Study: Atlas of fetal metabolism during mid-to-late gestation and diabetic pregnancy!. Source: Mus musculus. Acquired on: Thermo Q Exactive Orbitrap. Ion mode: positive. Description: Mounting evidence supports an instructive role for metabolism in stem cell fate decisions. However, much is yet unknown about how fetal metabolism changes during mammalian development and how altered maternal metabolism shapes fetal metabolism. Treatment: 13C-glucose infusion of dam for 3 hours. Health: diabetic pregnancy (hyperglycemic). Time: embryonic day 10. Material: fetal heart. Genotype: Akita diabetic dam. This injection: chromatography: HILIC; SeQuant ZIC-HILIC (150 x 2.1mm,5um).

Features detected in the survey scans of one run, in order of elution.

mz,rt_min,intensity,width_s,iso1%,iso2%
142.086,7.09,3.5e4,71,-,-
141.091,7.09,3.4e4,58,-,-
167.154,7.09,3.1e4,16,-,-
160.060,7.09,2.6e4,13,-,-
156.102,7.09,2.4e4,38,-,-
364.116,7.15,2.9e5,16,-,-
196.060,7.15,2.5e5,19,-,-
315.148,7.15,2.5e5,16,-,-
143.081,7.15,2.4e5,19,-,-
174.087,7.15,2.2e5,22,-,-
245.080,7.15,2.1e5,10,-,-
234.076,7.15,2.0e5,10,-,-
398.032,7.15,2.0e5,16,-,-
231.097,7.15,1.9e5,19,-,-
346.105,7.15,1.8e5,16,-,-
472.133,7.15,1.6e5,10,-,-
213.094,7.15,1.6e5,95,-,-
332.090,7.15,1.6e5,13,-,-
205.107,7.15,1.6e5,16,-,-
258.144,7.15,1.4e5,10,-,-
171.065,7.15,1.3e5,13,-,-
182.044,7.15,1.3e5,25,-,-
206.102,7.15,1.2e5,13,-,-
258.083,7.15,1.2e5,22,-,-
86.060,7.15,1.0e5,13,-,-
273.017,7.15,1.0e5,10,-,-
258.079,7.15,9.2e4,22,-,-
229.118,7.15,8.9e4,19,-,-
219.133,7.15,8.8e4,13,-,-
234.097,7.15,8.7e4,19,-,-
256.102,7.15,8.6e4,13,-,-
191.102,7.15,8.5e4,29,-,-
233.055,7.15,8.1e4,13,-,-
361.086,7.15,7.1e4,13,-,-
204.086,7.15,6.9e4,19,-,-
312.139,7.15,6.6e4,13,-,-
114.055,7.15,6.0e4,19,-,-
406.126,7.15,5.1e4,22,-,-
245.149,7.15,5.0e4,16,-,-
245.113,7.15,3.9e4,16,-,-
226.070,7.15,3.0e4,41,-,-
155.106,7.15,2.9e4,169,-,-
259.107,7.20,2.8e5,19,-,-
362.082,7.20,2.6e5,16,-,-
124.999,7.20,2.1e5,19,-,-
284.105,7.20,2.0e5,22,-,-
280.091,7.20,1.1e5,16,-,-
452.177,7.20,8.3e4,9,-,-
283.109,7.20,6.1e4,13,-,-
469.196,7.20,5.7e4,12,-,-
442.051,7.20,5.2e4,12,-,-
86.096,7.20,5.0e4,19,-,-
140.034,7.20,4.9e4,47,-,-
102.128,7.20,4.5e4,32,-,-
304.152,7.20,2.8e4,15,-,-
501.064,7.26,2.8e5,15,-,-
465.097,7.26,2.8e5,19,-,-
258.059,7.26,2.3e5,25,-,-
626.079,7.26,2.2e5,15,-,-
590.111,7.26,1.9e5,15,33,-
715.126,7.26,1.7e5,15,-,-
132.087,7.26,1.6e5,19,-,-
150.085,7.26,1.6e5,15,-,-
518.091,7.26,1.4e5,19,-,-
257.997,7.26,1.3e5,28,-,-
389.178,7.26,1.1e5,15,-,-
126.005,7.26,1.1e5,9,-,-
258.054,7.26,1.0e5,16,-,-
468.107,7.26,7.4e4,19,-,-
840.139,7.26,6.9e4,12,-,-
112.087,7.26,6.1e4,19,-,-
126.002,7.26,5.9e4,12,-,-
616.174,7.26,4.9e4,89,-,-
110.007,7.26,4.8e4,16,-,-
503.060,7.26,3.6e4,12,-,-
164.091,7.26,3.4e4,57,-,-
91.052,7.26,3.1e4,22,-,-
93.075,7.26,3.0e4,19,-,-
127.021,7.30,2.0e5,16,-,-
132.089,7.30,1.8e5,16,-,-
132.085,7.30,1.6e5,22,-,-
393.076,7.30,1.2e5,15,-,-
258.217,7.30,1.1e5,12,-,-
751.091,7.30,8.6e4,12,-,-
127.019,7.30,8.1e4,22,-,-
378.045,7.30,6.7e4,12,-,-
593.121,7.30,5.9e4,15,-,-
131.081,7.30,5.5e4,25,-,-
72.056,7.30,4.7e4,12,-,-
405.208,7.30,4.5e4,51,-,-
107.090,7.30,4.2e4,19,-,-
87.079,7.30,3.7e4,15,-,-
337.109,7.30,2.7e4,19,-,-
84.045,7.36,2.1e5,12,13,-
343.163,7.36,2.0e5,28,-,-
126.006,7.36,1.8e5,25,-,-
151.089,7.36,1.5e5,12,-,-
263.145,7.36,1.2e5,19,-,-
90.064,7.36,8.6e4,19,-,-
90.045,7.36,6.2e4,25,-,-
